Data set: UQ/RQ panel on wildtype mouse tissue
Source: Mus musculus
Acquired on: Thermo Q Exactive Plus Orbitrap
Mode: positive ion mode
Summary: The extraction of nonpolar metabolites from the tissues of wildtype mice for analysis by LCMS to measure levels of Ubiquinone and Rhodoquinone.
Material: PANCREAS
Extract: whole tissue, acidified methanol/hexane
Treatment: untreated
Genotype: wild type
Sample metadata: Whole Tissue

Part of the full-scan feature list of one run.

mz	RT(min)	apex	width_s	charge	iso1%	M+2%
854.556	1.16	1.6e4	1	-	-	-
912.554	1.17	2.0e4	7	-	-	-
704.563	1.17	1.9e4	12	-	-	-
828.514	1.17	2.5e4	1	-	-	-
731.590	1.17	2.9e4	3	-	-	-
931.530	1.17	2.1e4	7	-	-	-
658.510	1.17	2.2e4	3	-	-	-
799.550	1.17	1.6e4	14	-	-	-
722.513	1.18	2.5e4	3	-	-	-
842.684	1.18	2.0e4	1	-	-	-
857.527	1.18	1.8e4	21	-	-	-
721.554	1.18	3.0e4	52	-	-	-
822.477	1.18	2.0e4	7	-	-	-
830.547	1.18	2.5e4	5	-	-	-
768.787	1.19	2.8e4	49	-	-	-
835.626	1.19	3.1e4	1	-	-	-
731.606	1.19	3.1e4	3	-	-	-
820.581	1.19	1.7e4	3	-	-	-
858.502	1.20	4.1e4	1	-	-	-
881.607	1.20	2.8e4	7	-	-	-
842.520	1.20	2.0e4	3	-	-	-
614.484	1.20	2.8e4	3	1	38	-
835.620	1.21	3.1e4	7	-	-	-
797.577	1.21	2.0e4	1	-	-	-
861.541	1.21	2.2e4	2	-	-	-
779.564	1.21	1.8e4	17	-	-	-
708.508	1.22	2.4e4	10	-	-	-
798.594	1.22	2.3e4	1	-	-	-
912.554	1.22	2.2e4	8	-	-	-
861.527	1.22	1.7e4	2	-	-	-
801.679	1.22	1.5e4	8	-	-	-
829.520	1.22	1.5e4	2	-	-	-
774.598	1.22	3.7e4	9	-	-	-
805.558	1.22	3.4e4	4	-	-	-
865.570	1.23	1.5e4	2	-	-	-
815.541	1.23	3.6e4	4	-	-	-
798.551	1.23	1.7e4	1	-	-	-
842.663	1.23	2.2e4	7	-	-	-
754.554	1.24	3.4e4	2	-	-	-
854.563	1.24	1.6e4	3	-	-	-
768.846	1.25	4.0e4	56	-	-	-
798.583	1.25	1.9e4	1	-	-	-
775.556	1.25	1.6e4	3	-	-	-
842.513	1.25	1.7e4	1	-	-	-
843.673	1.25	1.6e4	29	-	-	-
850.489	1.26	1.5e4	3	-	-	-
815.533	1.26	3.0e4	1	-	-	-
878.566	1.26	1.8e4	3	-	-	-
903.570	1.26	1.7e4	1	-	-	-
820.583	1.27	2.2e4	3	-	-	-
861.530	1.27	1.7e4	2	-	-	-
731.591	1.27	2.9e4	2	-	-	-
731.606	1.27	3.2e4	3	-	-	-
931.514	1.28	2.1e4	2	-	-	-
828.521	1.28	2.1e4	8	1	71	-
665.459	1.28	1.6e4	2	-	-	-
618.388	1.28	5.2e4	4	-	-	-
619.392	1.29	2.0e4	3	-	-	-
758.212	1.29	1.7e4	30	-	-	-
797.579	1.29	2.0e4	5	-	-	-
874.516	1.29	2.0e4	5	-	-	-
864.564	1.29	2.2e4	3	-	-	-
722.513	1.30	2.0e4	3	-	-	-
878.581	1.30	1.8e4	1	-	-	-
822.472	1.30	1.6e4	2	1	66	-
881.612	1.31	2.4e4	2	-	-	-
842.686	1.31	1.9e4	1	-	-	-
869.489	1.31	1.7e4	13	-	-	-
842.511	1.31	2.0e4	3	-	-	-
797.591	1.32	2.1e4	1	-	-	-
773.594	1.32	3.5e4	45	-	-	-
768.264	1.32	4.1e4	77	-	-	-
860.519	1.32	3.2e4	2	-	-	-
931.530	1.33	2.0e4	4	-	-	-
820.565	1.33	1.9e4	1	-	-	-
874.507	1.33	1.8e4	3	-	-	-
665.463	1.33	1.6e4	5	-	-	-
839.540	1.34	3.5e4	41	-	-	-
835.631	1.34	2.7e4	2	-	-	-
864.575	1.34	2.6e4	5	-	-	-
856.519	1.34	2.5e4	4	-	-	-
931.514	1.35	2.1e4	2	-	-	-
903.588	1.35	2.1e4	1	-	-	-
631.557	1.35	1.6e4	7	-	-	-
881.603	1.35	2.1e4	2	-	-	-
824.610	1.36	1.6e4	18	-	-	-
768.322	1.36	3.9e4	68	-	-	-
842.511	1.36	1.9e4	2	-	-	-
815.539	1.36	3.4e4	3	-	-	-
820.580	1.36	1.9e4	2	-	-	-
903.567	1.36	1.5e4	1	-	-	-
799.550	1.37	1.5e4	5	-	-	-
854.563	1.38	1.7e4	10	-	-	-
704.558	1.38	1.6e4	5	-	-	-
775.559	1.38	1.5e4	1	-	-	-
864.564	1.38	2.4e4	11	1	62	-
797.589	1.38	2.4e4	2	-	-	-
835.630	1.38	2.8e4	1	-	-	-
870.546	1.38	1.7e4	7	-	-	-
931.528	1.39	2.1e4	9	-	-	-
822.474	1.39	1.7e4	5	-	-	-
828.525	1.39	2.4e4	3	-	-	-
881.611	1.39	2.2e4	1	-	-	-
876.554	1.39	3.1e4	13	-	-	-
842.662	1.39	2.3e4	6	-	-	-
861.534	1.39	2.3e4	7	-	-	-
815.546	1.40	3.1e4	3	-	-	-
881.596	1.40	2.7e4	2	-	-	-
758.855	1.40	1.7e4	15	-	-	-
903.574	1.41	1.7e4	1	-	-	-
857.527	1.41	1.6e4	15	-	-	-
706.539	1.41	2.0e4	20	-	-	-
861.530	1.41	1.8e4	1	-	-	-
831.550	1.41	1.7e4	5	-	-	-
846.611	1.42	1.5e4	2	-	-	-
672.526	1.42	2.5e4	4	-	-	-
884.532	1.42	2.4e4	2	-	-	-
876.556	1.43	3.1e4	13	-	-	-
874.508	1.43	1.8e4	3	1	77	-
842.509	1.43	1.8e4	2	-	-	-
903.588	1.43	2.1e4	1	-	-	-
815.550	1.44	2.9e4	3	-	-	-
765.526	1.44	2.5e4	4	-	-	-
828.509	1.44	2.1e4	3	-	-	-
820.572	1.44	1.9e4	2	-	-	-
798.537	1.45	2.5e4	1	-	-	-
774.609	1.45	3.5e4	1	-	-	-
839.529	1.45	2.7e4	1	-	-	-
881.612	1.45	2.6e4	3	-	-	-
856.513	1.46	2.3e4	1	-	-	-
856.525	1.46	2.6e4	8	-	-	-
877.554	1.46	1.8e4	30	-	-	-
842.662	1.46	2.0e4	6	-	-	-
600.502	1.47	1.6e4	10	-	-	-
842.504	1.47	1.8e4	2	-	-	-
903.588	1.47	2.1e4	1	-	-	-
822.478	1.47	1.7e4	5	-	-	-
907.590	1.47	2.2e4	2	-	-	-
903.573	1.47	1.9e4	10	-	-	-
878.566	1.48	1.6e4	7	-	-	-
835.619	1.49	2.8e4	3	-	-	-
748.516	1.49	4.9e4	1	-	-	-
775.595	1.49	1.5e4	1	-	-	-
797.591	1.49	2.1e4	1	-	-	-
805.558	1.50	2.8e4	27	-	-	-
708.508	1.50	2.4e4	4	-	-	-
927.518	1.50	1.5e4	14	-	-	-
833.596	1.50	2.5e4	1	-	-	-
864.581	1.50	2.3e4	2	-	-	-
881.590	1.51	1.6e4	3	-	-	-
862.534	1.51	1.6e4	3	-	-	-
846.613	1.51	1.5e4	2	-	-	-
874.511	1.51	1.7e4	4	-	-	-
807.584	1.51	4.4e4	17	-	-	-
765.531	1.51	2.3e4	5	-	-	-
820.576	1.51	1.6e4	5	-	-	-
729.552	1.51	1.5e4	1	-	-	-
856.522	1.52	2.5e4	5	-	-	-
881.605	1.53	2.2e4	2	-	-	-
798.535	1.53	2.5e4	2	-	-	-
931.519	1.53	2.3e4	5	-	-	-
774.601	1.54	3.7e4	8	-	-	-
775.559	1.54	1.6e4	1	-	-	-
842.687	1.54	2.2e4	1	-	-	-
820.585	1.54	1.9e4	2	-	-	-
801.681	1.54	1.5e4	17	-	-	-
822.478	1.54	1.6e4	1	-	-	-
848.550	1.55	1.7e4	2	-	-	-
835.624	1.55	2.6e4	1	-	-	-
842.665	1.55	2.0e4	30	-	-	-
864.574	1.55	2.3e4	2	-	-	-
652.535	1.56	3.3e4	41	-	-	-
890.592	1.56	2.9e4	45	-	-	-
912.564	1.56	1.9e4	1	-	-	-
862.528	1.56	1.5e4	3	-	-	-
874.512	1.56	1.6e4	1	-	-	-
708.508	1.57	2.4e4	7	1	61	-
881.590	1.57	1.8e4	6	-	-	-
928.581	1.57	1.6e4	8	-	-	-
665.462	1.57	1.8e4	4	-	-	-
862.521	1.57	1.7e4	2	-	-	-
835.618	1.57	2.7e4	2	-	-	-
854.567	1.57	1.7e4	6	-	-	-
798.539	1.58	3.0e4	1	-	-	-
850.499	1.58	1.6e4	3	-	-	-
833.588	1.58	2.8e4	7	-	-	-
824.605	1.59	1.8e4	3	-	-	-
869.492	1.59	1.6e4	13	-	-	-
874.509	1.59	1.8e4	1	-	-	-
828.516	1.60	3.0e4	12	-	-	-
907.593	1.60	2.2e4	2	-	-	-
797.592	1.60	2.1e4	1	-	-	-
856.518	1.60	2.0e4	2	-	-	-
820.571	1.60	1.8e4	3	-	-	-
765.532	1.61	2.5e4	10	-	-	-
862.536	1.61	1.6e4	1	-	-	-
828.528	1.61	3.2e4	5	-	-	-
868.473	1.61	2.4e4	5	-	-	-
878.570	1.61	2.5e4	5	-	-	-
822.475	1.61	1.7e4	5	-	-	-
850.528	1.62	1.8e4	1	-	-	-
878.587	1.63	2.1e4	2	-	-	-
907.620	1.63	2.3e4	2	-	-	-
827.539	1.63	1.6e4	2	-	-	-
815.541	1.63	2.9e4	10	-	-	-
774.599	1.63	2.9e4	2	-	-	-
861.531	1.63	2.6e4	13	-	-	-
874.524	1.63	2.0e4	1	1	86	-
657.208	1.64	2.0e4	7	1	59	-
798.540	1.64	2.3e4	1	-	-	-
957.527	1.64	1.5e4	15	-	-	-
758.856	1.64	1.5e4	3	-	-	-
876.565	1.65	3.0e4	1	-	-	-
912.554	1.65	2.6e4	16	-	-	-
881.593	1.65	1.6e4	1	-	-	-
882.497	1.65	1.5e4	2	-	-	-
850.519	1.65	1.9e4	1	-	-	-
822.483	1.66	1.5e4	3	-	-	-
775.535	1.66	2.5e4	1	-	-	-
912.547	1.66	2.5e4	2	-	-	-
881.601	1.67	1.8e4	2	-	-	-
903.566	1.67	1.6e4	8	-	-	-
884.526	1.67	2.8e4	61	-	-	-
799.551	1.67	1.8e4	14	-	-	-
874.513	1.67	1.6e4	1	-	-	-
878.581	1.67	2.3e4	5	-	-	-
774.552	1.67	2.4e4	1	-	-	-
820.567	1.67	2.2e4	4	-	-	-
739.549	1.67	1.7e4	19	-	-	-
854.581	1.68	4.0e4	10	1	58	-
844.505	1.68	2.5e4	2	-	-	-
825.478	1.68	1.9e4	10	-	-	-
826.549	1.68	4.2e4	6	-	-	-
763.463	1.68	1.7e4	3	-	-	-
803.534	1.68	1.7e4	3	-	-	-
860.518	1.68	5.1e4	144	-	-	-
862.528	1.68	2.4e4	11	-	-	-
864.562	1.68	2.1e4	5	-	-	-
798.537	1.68	1.9e4	1	-	-	-
835.512	1.68	1.5e4	3	-	-	-
807.584	1.69	3.8e4	3	-	-	-
827.551	1.69	3.1e4	6	-	-	-
879.569	1.69	1.6e4	4	-	-	-
942.477	1.69	2.1e4	1	-	-	-
944.488	1.69	1.6e4	7	-	-	-
861.529	1.69	3.1e4	12	-	-	-
845.534	1.69	1.9e4	3	-	-	-
831.548	1.69	1.8e4	12	-	-	-
883.514	1.69	1.6e4	3	-	-	-
723.499	1.70	2.0e4	12	-	-	-
779.567	1.70	2.9e4	33	-	-	-
877.552	1.70	1.7e4	3	-	-	-
799.559	1.70	1.5e4	3	-	-	-
774.600	1.70	3.7e4	2	-	-	-
775.537	1.70	2.4e4	2	2	75	-
920.489	1.70	2.1e4	8	1	65	-
835.630	1.70	2.0e4	2	-	-	-
824.481	1.70	1.5e4	7	-	-	-
912.554	1.71	2.7e4	15	-	-	-
768.788	1.71	1.8e4	2	-	-	-
869.485	1.71	1.6e4	2	-	-	-
830.545	1.71	3.3e4	31	-	-	-
874.484	1.71	2.4e4	2	-	-	-
856.535	1.71	2.2e4	4	-	-	-
907.614	1.71	2.0e4	2	-	-	-
829.524	1.71	2.8e4	2	-	-	-
850.487	1.72	1.9e4	1	-	-	-
784.046	1.72	1.7e4	4	-	-	-
807.564	1.72	3.3e4	1	-	-	-
768.846	1.73	3.0e4	20	-	-	-
943.486	1.73	1.8e4	16	-	-	-
870.557	1.73	2.7e4	10	-	-	-
907.609	1.73	2.7e4	2	-	-	-
864.572	1.73	2.3e4	1	-	-	-
815.550	1.73	2.6e4	2	-	-	-
894.539	1.74	1.7e4	11	-	-	-
857.528	1.74	2.0e4	11	-	-	-
820.583	1.74	1.7e4	1	-	-	-
878.560	1.74	1.6e4	4	-	-	-
763.463	1.74	2.4e4	7	-	-	-
805.558	1.74	2.2e4	18	-	-	-
901.524	1.74	1.6e4	5	-	-	-
835.615	1.74	1.8e4	1	-	-	-
871.545	1.74	1.5e4	3	-	-	-
844.517	1.75	2.9e4	4	-	-	-
850.478	1.75	2.6e4	2	-	-	-
765.537	1.75	1.9e4	3	-	-	-
853.514	1.75	4.1e4	12	-	-	-
829.514	1.75	2.9e4	9	-	-	-
744.278	1.75	1.5e4	3	-	-	-
868.482	1.75	2.0e4	2	-	-	-
912.562	1.75	1.8e4	1	-	-	-
774.603	1.76	3.1e4	4	-	-	-
826.496	1.76	2.0e4	1	-	-	-
783.038	1.76	1.6e4	4	-	-	-
842.513	1.76	4.4e4	12	1	57	-
874.482	1.76	2.7e4	7	-	-	-
927.517	1.76	2.4e4	11	-	-	-
875.508	1.76	2.1e4	10	-	-	-
798.542	1.77	2.6e4	1	-	-	-
731.607	1.77	3.1e4	5	-	-	-
797.582	1.77	2.9e4	13	-	-	-
868.490	1.77	2.3e4	14	1	68	-
856.534	1.77	1.9e4	2	-	-	-
890.590	1.77	2.5e4	8	-	-	-
815.551	1.77	2.4e4	1	-	-	-
907.618	1.78	2.2e4	4	-	-	-
871.548	1.78	1.5e4	1	-	-	-
820.570	1.78	1.6e4	4	-	-	-
942.484	1.78	2.1e4	6	-	-	-
850.480	1.79	1.8e4	2	-	-	-
878.550	1.79	1.8e4	1	-	-	-
797.575	1.79	2.2e4	2	-	-	-
835.622	1.79	1.9e4	2	-	-	-
881.590	1.80	1.7e4	18	-	-	-
854.563	1.81	1.6e4	1	-	-	-
708.507	1.81	2.7e4	5	-	-	-
942.487	1.81	1.9e4	29	-	-	-
807.565	1.81	3.7e4	2	-	-	-
856.513	1.81	2.0e4	1	-	-	-
844.503	1.81	1.8e4	1	1	59	-
665.462	1.81	1.6e4	6	-	-	-
830.552	1.81	2.3e4	1	-	-	-
768.786	1.81	1.8e4	19	-	-	-
864.561	1.82	2.1e4	8	-	-	-
862.523	1.82	1.7e4	1	-	-	-
928.577	1.82	1.7e4	6	-	-	-
722.510	1.82	1.8e4	2	-	-	-
870.548	1.82	1.7e4	2	-	-	-
878.563	1.82	1.6e4	2	-	-	-
798.542	1.83	3.0e4	3	-	-	-
833.581	1.83	1.6e4	2	-	-	-
834.597	1.83	5.1e4	13	-	-	-
927.519	1.84	1.9e4	11	-	-	-
819.593	1.84	2.8e4	17	-	-	-
774.599	1.85	3.2e4	5	-	-	-
839.546	1.85	3.0e4	3	-	-	-
820.570	1.85	1.6e4	1	-	-	-
874.508	1.85	1.9e4	4	-	-	-
815.548	1.86	2.7e4	8	-	-	-
758.855	1.86	1.6e4	14	-	-	-
677.528	1.86	1.6e4	5	-	-	-
775.551	1.86	1.6e4	4	-	-	-
820.582	1.86	1.8e4	3	-	-	-
854.565	1.86	1.6e4	3	-	-	-
819.596	1.87	2.3e4	2	-	-	-
878.582	1.87	1.9e4	1	-	-	-
801.678	1.87	1.5e4	3	-	-	-
764.526	1.88	3.9e4	8	-	-	-
907.614	1.88	2.4e4	5	-	-	-
839.544	1.88	3.5e4	15	-	-	-
878.568	1.88	1.6e4	3	-	-	-
834.618	1.89	5.1e4	1	1	50	-
815.540	1.89	2.6e4	2	-	-	-
765.521	1.90	2.0e4	1	-	-	-
853.515	1.90	1.7e4	5	-	-	-
610.182	1.90	1.6e4	29	-	-	-
860.512	1.90	3.7e4	2	-	-	-
704.555	1.90	2.1e4	11	-	-	-
830.547	1.90	2.7e4	13	-	-	-
765.533	1.90	2.2e4	12	-	-	-
903.571	1.90	1.6e4	4	-	-	-
861.543	1.90	2.0e4	1	-	-	-
877.555	1.90	1.9e4	14	-	-	-
843.673	1.90	1.5e4	24	-	-	-
931.526	1.91	2.1e4	6	-	-	-
850.499	1.91	1.6e4	2	-	-	-
798.538	1.92	2.9e4	5	-	-	-
842.509	1.93	2.2e4	2	-	-	-
731.607	1.93	3.0e4	10	-	-	-
764.521	1.93	3.9e4	6	-	-	-
797.587	1.93	2.8e4	11	-	-	-
861.531	1.93	2.5e4	4	-	-	-
864.559	1.93	2.3e4	8	-	-	-
931.534	1.94	1.6e4	4	-	-	-
850.499	1.94	1.6e4	2	-	-	-
874.515	1.94	1.6e4	2	-	-	-
842.521	1.95	1.6e4	2	-	-	-
819.583	1.95	2.3e4	2	-	-	-
775.556	1.96	1.6e4	2	-	-	-
846.620	1.96	1.5e4	1	-	-	-
815.554	1.97	2.6e4	1	-	-	-
844.622	1.97	1.7e4	1	-	-	-
739.547	1.97	1.5e4	5	-	-	-
835.624	1.97	2.8e4	3	-	-	-
856.530	1.97	1.9e4	13	-	-	-
773.591	1.98	3.2e4	61	-	-	-
774.600	1.98	3.1e4	3	-	-	-
815.540	1.98	2.6e4	3	-	-	-
731.604	1.98	2.8e4	1	-	-	-
775.538	1.98	1.7e4	1	-	-	-
861.530	1.98	2.2e4	5	-	-	-
820.581	1.99	1.9e4	5	-	-	-
903.592	1.99	1.8e4	1	-	-	-
868.491	2.00	1.6e4	3	-	-	-
829.519	2.01	1.7e4	3	-	-	-
814.528	2.01	5.2e4	1	-	-	-
903.573	2.01	1.9e4	6	-	-	-
731.609	2.02	3.1e4	9	-	-	-
907.617	2.02	2.7e4	5	-	-	-
